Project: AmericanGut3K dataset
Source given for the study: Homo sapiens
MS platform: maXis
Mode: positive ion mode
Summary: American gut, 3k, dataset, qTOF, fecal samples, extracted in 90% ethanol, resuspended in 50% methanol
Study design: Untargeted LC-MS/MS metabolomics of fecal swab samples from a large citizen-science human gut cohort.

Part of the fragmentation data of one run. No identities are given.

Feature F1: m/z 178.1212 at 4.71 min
178.1231 <100.00> 91.0543 <12.47> 129.0736 <5.85> 119.0507 <5.34> 154.9452 <4.58> 155.9805 <4.58> 118.9219 <4.32> 143.1086 <4.07>

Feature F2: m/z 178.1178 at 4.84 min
119.0505 <100.00> 91.0563 <54.78> 141.0016 <38.36> 160.0375 <35.62> 154.9434 <23.29>

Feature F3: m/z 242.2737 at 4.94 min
199.2291 <100.00> 154.9977 <72.34> 97.0658 <63.85> 85.1021 <57.46> 178.1213 <34.04>

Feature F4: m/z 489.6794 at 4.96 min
489.6794 <100.00> 268.0972 <46.46> 342.1183 <40.50> 333.1129 <33.30> 298.0753 <17.92> 328.1023 <13.99> 280.0648 <12.16> 316.0855 <12.15> 319.0974 <10.63> 269.1007 <8.37> 184.1127 <8.33> 212.1070 <6.19> 314.0869 <5.50> 334.1020 <4.36>

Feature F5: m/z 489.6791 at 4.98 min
489.6791 <100.00> 268.0968 <44.95> 342.1186 <38.33> 333.1133 <29.32> 328.1027 <15.08> 298.0749 <13.83> 280.0647 <11.51> 316.0856 <9.66> 319.0976 <9.37> 269.1006 <8.31> 212.1074 <6.84> 184.1122 <6.33> 314.0872 <4.66> 343.1198 <4.21>

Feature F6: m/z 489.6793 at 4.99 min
489.6793 <100.00> 268.0968 <46.39> 342.1181 <37.21> 333.1132 <32.57> 298.0752 <15.54> 328.1022 <14.47> 280.0648 <11.84> 316.0856 <10.78> 319.0983 <10.55> 184.1120 <8.40> 212.1070 <8.21> 269.1001 <7.95> 314.0867 <5.05> 334.1062 <4.62>

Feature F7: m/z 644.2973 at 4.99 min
336.1209 <100.00> 268.0968 <95.36> 489.6797 <62.89> 314.1388 <36.84> 490.1810 <34.06> 342.1182 <28.12> 333.1131 <26.71> 269.1004 <17.35> 490.6828 <8.96> 328.1019 <7.76> 315.1421 <6.96> 319.0977 <6.88> 280.0656 <6.00> 298.0755 <5.73>

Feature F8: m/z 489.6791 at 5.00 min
489.6790 <100.00> 268.0968 <50.59> 342.1181 <41.99> 333.1136 <36.47> 328.1029 <14.61> 298.0756 <14.29> 280.0645 <13.65> 316.0856 <10.87> 269.1003 <8.92> 319.0985 <8.34> 184.1120 <7.28> 212.1071 <7.27> 314.0855 <6.51> 334.1022 <5.16>

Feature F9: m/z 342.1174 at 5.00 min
268.0965 <100.00> 184.1141 <28.83> 212.1083 <15.44> 269.1015 <15.19> 333.1127 <9.94> 327.0815 <8.09> 328.0940 <7.62> 316.0869 <5.71> 340.1020 <4.66> 185.1194 <4.34> 332.0586 <4.18> 314.0499 <4.13> 213.1083 <4.02> 334.3782 <2.54>

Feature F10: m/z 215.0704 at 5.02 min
184.1138 <100.00> 204.0617 <100.00> 131.9305 <71.67> 196.1113 <60.00> 212.1067 <55.00> 195.0607 <53.33> 200.0338 <51.67> 188.1042 <41.67> 156.0808 <40.00> 213.1079 <38.33> 155.0423 <35.00> 141.9951 <33.33> 172.9589 <33.33> 113.9619 <26.67>

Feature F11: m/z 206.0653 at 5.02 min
184.1127 <100.00> 204.0626 <79.30> 190.0435 <63.23> 201.2509 <60.94> 206.0644 <52.88> 185.1140 <36.79> 149.0605 <34.47> 181.0441 <31.03> 103.0066 <29.88> 169.1234 <25.29> 95.0837 <22.99> 196.1124 <19.54> 84.9955 <18.40> 203.7765 <18.40>

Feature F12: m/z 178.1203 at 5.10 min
178.1224 <100.00> 119.0476 <20.34> 91.0551 <11.49> 136.9361 <7.30> 149.0621 <6.37> 118.9203 <5.44> 158.9743 <4.04> 118.0556 <3.57> 97.9892 <3.11>

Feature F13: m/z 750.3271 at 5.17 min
336.1211 <100.00> 437.1900 <35.45> 337.1261 <14.54> 338.1272 <11.74> 340.0851 <9.95> 334.0870 <9.44> 705.4911 <8.42> 203.0230 <7.14> 484.1535 <6.38> 688.1757 <6.38> 238.0016 <6.12> 82.9434 <5.87> 695.0822 <5.36> 324.9947 <5.10>

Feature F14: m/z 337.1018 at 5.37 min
337.1042 <100.00> 278.9406 <4.86> 312.1069 <4.70> 218.8649 <4.10> 195.0944 <3.95> 199.0970 <3.79> 235.1290 <3.79> 291.1972 <3.34> 313.2081 <3.34> 132.1036 <3.03> 318.2538 <2.88> 321.2462 <2.58>

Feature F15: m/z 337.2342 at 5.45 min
337.2300 <100.00> 203.0453 <20.60> 109.0974 <15.08> 302.8870 <15.08> 206.1219 <14.56> 164.0806 <10.55> 293.1517 <9.54> 313.0183 <9.54> 335.1591 <9.04> 251.1633 <8.54>

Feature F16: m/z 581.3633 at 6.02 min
581.3711 <100.00> 200.1036 <8.36> 358.6845 <6.68> 522.2391 <6.13> 162.0115 <5.57> 521.6306 <5.57> 524.8623 <5.29> 579.3856 <5.29> 393.0674 <4.74> 394.3430 <4.74>

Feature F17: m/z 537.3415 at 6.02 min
537.3409 <100.00> 99.9873 <8.19> 232.0119 <7.91> 467.2482 <7.63> 476.0524 <7.34> 125.0931 <7.06> 231.1110 <7.06> 156.0770 <6.78> 493.1545 <6.78> 227.1371 <6.49> 254.8989 <6.49> 297.1796 <6.21> 233.2265 <5.93> 305.1439 <5.93>

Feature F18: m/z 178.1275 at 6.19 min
91.0508 <100.00> 119.0513 <37.27> 145.9433 <32.19>

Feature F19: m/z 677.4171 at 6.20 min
621.3698 <100.00> 371.2286 <96.97> 327.1939 <87.89> 381.2456 <75.73> 633.4033 <75.73> 516.3249 <69.67> 635.1420 <69.67> 366.7723 <66.65> 211.9835 <63.62> 645.5237 <63.62> 308.8840 <57.57> 631.3846 <57.57> 646.5167 <57.57> 357.0927 <54.54>

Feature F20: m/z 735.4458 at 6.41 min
735.4485 <100.00> 690.4485 <9.57> 731.5172 <7.81> 164.9200 <6.30> 429.3761 <6.05> 89.0595 <5.79> 395.0000 <5.79> 732.5602 <5.79> 631.3817 <5.54> 733.5433 <5.29> 433.2356 <5.04> 531.3108 <5.04> 611.3074 <5.04> 631.3134 <5.04>

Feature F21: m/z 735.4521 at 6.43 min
735.4471 <100.00> 689.4562 <14.38> 690.4421 <7.19> 732.5709 <6.52> 293.1529 <6.29> 232.9772 <6.07> 531.3107 <6.07> 549.4824 <5.84> 511.1002 <5.62> 580.5264 <5.62> 632.3938 <5.62> 686.4885 <5.62> 205.0768 <5.17> 226.8355 <4.72>

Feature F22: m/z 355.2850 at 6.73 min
355.2798 <100.00> 331.3027 <17.70> 101.0482 <4.06> 329.3015 <3.36> 99.0593 <3.27> 281.3047 <3.27> 223.9337 <3.16> 337.2159 <2.97> 89.0578 <2.77> 141.1590 <2.77> 333.2958 <2.37> 291.2645 <2.28> 293.2658 <2.28> 331.2588 <2.28>

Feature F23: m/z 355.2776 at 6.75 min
331.3013 <100.00> 139.0432 <50.00> 313.2939 <50.00> 125.0691 <48.68> 339.2379 <44.74> 129.0708 <38.15> 339.3087 <38.15> 113.0774 <35.54> 85.1021 <27.63> 92.0689 <26.32> 134.9445 <25.00> 310.3111 <23.69> 336.2198 <23.69> 103.0367 <21.05>

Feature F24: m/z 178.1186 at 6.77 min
119.0502 <100.00> 91.0449 <21.63> 138.1020 <19.83>

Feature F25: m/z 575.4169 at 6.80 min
575.4109 <100.00> 243.2868 <10.86> 572.8162 <7.32> 481.1964 <6.65> 518.3299 <5.76> 496.1759 <5.32> 538.2938 <5.32> 359.1642 <4.88> 536.9771 <4.43> 93.0711 <4.21> 427.1557 <4.21> 573.0414 <4.21> 279.0574 <3.99> 565.8540 <3.77>

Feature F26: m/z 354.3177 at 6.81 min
313.2996 <100.00> 342.8527 <61.82> 145.1003 <54.54> 77.0020 <52.73> 83.0854 <50.93> 166.0902 <49.10> 169.1931 <47.27> 349.3207 <39.99> 135.0831 <32.74> 314.2899 <32.74>

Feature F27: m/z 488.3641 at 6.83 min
488.3664 <100.00> 266.1754 <18.53> 265.2514 <15.73> 429.2368 <14.61> 486.4393 <13.48> 333.9197 <12.91> 291.2068 <10.11> 82.0629 <9.55> 385.8126 <9.55>

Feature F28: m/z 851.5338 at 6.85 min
851.5353 <100.00> 848.6100 <9.37> 389.0656 <8.36> 236.1300 <7.09> 805.5341 <7.09> 849.6710 <6.33> 212.1222 <6.08> 299.2611 <6.08> 352.9005 <6.08> 785.0289 <6.08> 799.2446 <6.08> 556.9960 <5.82> 325.0847 <5.57> 411.2539 <5.57>

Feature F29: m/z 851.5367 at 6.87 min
851.5327 <100.00> 847.5649 <10.43> 404.7351 <5.96> 805.4879 <5.96> 474.2673 <5.63> 805.5284 <5.46> 221.1454 <5.13> 595.5153 <4.80> 599.6630 <4.80> 805.4585 <4.47> 849.7029 <4.47> 550.1888 <4.31> 335.2447 <3.97> 140.9948 <3.81>

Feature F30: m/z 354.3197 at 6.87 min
354.3157 <100.00> 331.3022 <60.16> 335.3424 <31.57> 145.1009 <30.08> 167.0718 <26.32> 313.2834 <23.30> 315.2419 <20.30> 319.1411 <20.30> 226.9488 <18.04> 326.7448 <16.54> 75.0247 <15.78> 308.9011 <15.78> 333.3011 <15.04> 225.0471 <14.28>

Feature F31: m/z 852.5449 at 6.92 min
852.5411 <100.00> 242.2806 <23.08> 219.0968 <18.87> 183.0617 <17.48> 543.9960 <15.39> 848.9965 <15.39> 747.4550 <14.68> 850.7676 <14.68> 360.0015 <13.98> 552.0027 <13.98> 169.0463 <13.29> 681.3289 <13.29> 545.3355 <12.59> 805.5096 <12.59>

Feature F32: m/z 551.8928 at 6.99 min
215.1404 <100.00> 175.1341 <61.04> 256.9200 <49.15> 198.9933 <47.46> 549.4941 <38.99> 548.9239 <37.28> 499.8324 <33.89> 117.0904 <30.52> 359.2469 <30.52> 512.0200 <27.12>

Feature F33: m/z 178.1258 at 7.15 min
178.1223 <100.00> 119.0475 <20.79>

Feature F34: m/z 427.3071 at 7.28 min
427.3024 <100.00> 232.9996 <11.55> 222.8896 <6.37> 425.4826 <6.13> 423.8549 <5.66> 425.2762 <5.66> 337.3409 <5.43> 128.9196 <4.95> 143.0492 <4.48> 381.2863 <4.48> 107.9690 <4.24>

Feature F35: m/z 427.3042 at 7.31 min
427.3030 <100.00> 336.3239 <7.07> 383.2462 <6.60> 355.3138 <5.19> 83.0828 <4.95> 200.0474 <4.95> 281.1328 <4.48> 389.0046 <3.78>

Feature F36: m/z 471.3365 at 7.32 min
371.2077 <100.00> 427.3132 <93.69> 183.9746 <87.47> 202.9255 <78.09> 290.1420 <74.98> 271.1167 <71.87> 450.2093 <68.71> 355.0374 <65.60> 468.5435 <56.22> 168.0223 <50.00>

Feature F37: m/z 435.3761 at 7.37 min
98.9840 <100.00> 89.0548 <6.85> 375.1842 <5.75> 307.1959 <5.48> 435.3737 <5.48> 100.9924 <4.66> 237.1834 <4.66> 360.2407 <4.66> 313.3026 <4.38>

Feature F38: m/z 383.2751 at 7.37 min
383.2759 <100.00> 111.0469 <7.10> 153.1138 <6.82> 381.3368 <6.82> 339.3544 <5.97> 365.2701 <5.68> 338.3481 <5.40> 255.2084 <5.11> 114.0731 <4.54>

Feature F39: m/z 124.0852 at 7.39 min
124.0856 <100.00> 99.9473 <8.69> 113.9664 <6.45> 107.0649 <5.46>

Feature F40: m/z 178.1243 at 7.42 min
178.1226 <100.00> 119.0470 <20.00>

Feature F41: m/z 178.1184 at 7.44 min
119.0505 <100.00> 95.0847 <22.76> 91.0529 <18.70>

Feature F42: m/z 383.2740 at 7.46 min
383.2768 <100.00> 121.1024 <9.72> 304.2380 <9.38> 321.2109 <8.33> 132.9892 <6.95> 146.0944 <6.95> 263.1556 <6.60> 350.1663 <6.25> 303.8036 <5.90> 331.2451 <5.55>

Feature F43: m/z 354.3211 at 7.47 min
331.3037 <100.00> 354.3255 <28.49> 113.0752 <13.95> 131.0919 <13.65> 147.0780 <12.16> 313.2924 <12.16> 77.0038 <10.98> 135.0868 <10.98> 331.9161 <7.12> 350.3249 <7.12> 130.0781 <6.82> 226.9532 <5.94> 338.3240 <5.94> 75.0276 <5.64>

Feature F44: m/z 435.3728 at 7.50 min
98.9839 <100.00> 207.1451 <10.08> 105.0728 <7.35> 116.9930 <6.81> 165.9190 <6.54> 264.8323 <6.54> 315.8346 <6.54> 239.1478 <6.27> 316.1974 <6.27> 298.9894 <5.18> 419.3473 <4.90>

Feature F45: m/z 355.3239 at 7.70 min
331.3015 <100.00> 313.2911 <17.44> 338.2062 <11.63> 99.0623 <9.30> 89.0381 <9.01> 83.0303 <8.43> 245.2362 <8.43> 332.3242 <8.43> 129.0757 <8.14> 77.0045 <7.27> 131.0890 <7.27> 287.2379 <7.27> 106.0619 <6.98> 197.8628 <6.68>

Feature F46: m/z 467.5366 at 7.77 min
467.5403 <100.00> 177.0936 <16.67> 243.0433 <12.16> 239.1446 <9.46> 285.0080 <9.46> 384.7435 <9.46> 205.1948 <9.01> 404.8266 <7.66>

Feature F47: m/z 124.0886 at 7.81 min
124.0870 <100.00> 124.0391 <12.29> 123.8616 <6.15>

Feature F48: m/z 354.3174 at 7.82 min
331.3050 <100.00> 354.3174 <94.29> 332.3112 <42.21> 313.2901 <32.69> 314.2980 <14.60> 205.0704 <12.38> 349.3092 <11.43> 101.0411 <10.16> 313.3212 <10.16> 190.9093 <9.84> 99.0606 <9.52> 193.1927 <8.89> 331.2460 <8.89> 113.0789 <8.57>

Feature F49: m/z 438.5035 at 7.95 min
438.5057 <100.00> 98.9840 <71.88> 291.2752 <10.51> 320.1941 <9.38> 379.2140 <9.38> 395.3171 <6.82> 399.2655 <6.82> 413.1801 <6.82> 99.9888 <6.25> 436.3059 <5.97> 391.1417 <5.68> 309.1052 <5.40> 313.3111 <5.11> 436.1434 <5.11>

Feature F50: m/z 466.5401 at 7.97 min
466.5344 <100.00> 242.2962 <9.39> 268.1210 <6.14> 159.1175 <5.96> 311.1130 <4.69> 137.1335 <4.33> 117.0897 <3.79> 463.3204 <3.79> 335.2169 <3.07> 451.8319 <3.07>

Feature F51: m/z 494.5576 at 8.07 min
98.9815 <100.00> 273.0463 <53.96> 249.1167 <50.80> 185.1931 <46.01> 127.1496 <39.68> 107.0843 <33.34> 222.0676 <30.16> 269.2928 <30.16> 415.7873 <30.16> 490.8230 <30.16>

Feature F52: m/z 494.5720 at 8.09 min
98.9851 <100.00> 492.5441 <73.91> 449.2916 <56.52> 478.3656 <54.35> 411.4115 <52.17> 491.5292 <43.48> 213.1681 <41.30> 477.4043 <34.78>

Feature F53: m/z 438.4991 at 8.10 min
438.5034 <100.00> 98.9838 <82.18> 114.1338 <11.33> 228.1050 <8.74> 290.8484 <8.42> 231.0990 <7.77> 436.3561 <7.77> 317.2377 <6.79> 147.1160 <6.47> 395.2562 <5.83>

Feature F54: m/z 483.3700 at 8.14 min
483.3663 <100.00> 481.5528 <18.79> 480.5423 <17.27> 233.1777 <9.70> 87.0396 <8.48> 89.0424 <8.18> 165.0833 <8.18> 410.4750 <7.88> 241.8876 <7.57> 119.0865 <6.67> 286.0524 <6.06> 228.2304 <5.45>

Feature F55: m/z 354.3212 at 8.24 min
331.3025 <100.00> 354.3166 <58.54> 313.2886 <36.89> 332.3071 <34.77> 99.0625 <22.86> 295.2798 <15.55> 153.1695 <13.11> 97.1048 <11.28> 190.9040 <10.36> 328.8659 <10.36> 331.1817 <10.36> 111.1177 <9.45> 315.2954 <9.15> 77.0086 <8.54>

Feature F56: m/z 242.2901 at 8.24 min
85.1020 <100.00> 85.0659 <23.43>

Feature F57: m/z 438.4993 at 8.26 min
438.5045 <100.00> 98.9834 <62.99> 99.9844 <4.43> 224.0593 <4.43> 121.1039 <4.28> 215.2536 <4.13> 89.0569 <3.98> 133.0955 <3.98> 268.1755 <3.98> 436.2647 <3.98> 95.0833 <3.82> 99.1135 <3.82> 117.0882 <3.82> 436.4590 <3.67>

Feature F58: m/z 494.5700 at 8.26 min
494.5660 <100.00> 492.5532 <16.78> 175.1530 <10.71> 283.1844 <10.22> 98.9855 <9.49> 435.3510 <8.76> 284.8100 <6.08> 368.8059 <6.08> 447.1430 <6.08> 269.2980 <5.84> 242.1875 <5.11> 421.3647 <4.87> 457.3524 <4.87> 460.7318 <4.87>

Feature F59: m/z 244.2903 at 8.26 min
85.1009 <100.00> 244.2871 <97.88> 242.2861 <87.47> 226.1807 <52.07> 172.1118 <47.93> 225.0995 <43.73> 227.2017 <35.41>

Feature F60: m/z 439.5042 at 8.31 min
439.5063 <100.00> 98.9839 <45.77> 437.2332 <32.21> 99.9921 <21.48> 100.9858 <15.25> 87.0414 <14.69> 337.1878 <13.00> 437.3409 <11.30> 254.1840 <10.17> 419.3568 <10.17> 423.3345 <9.61>
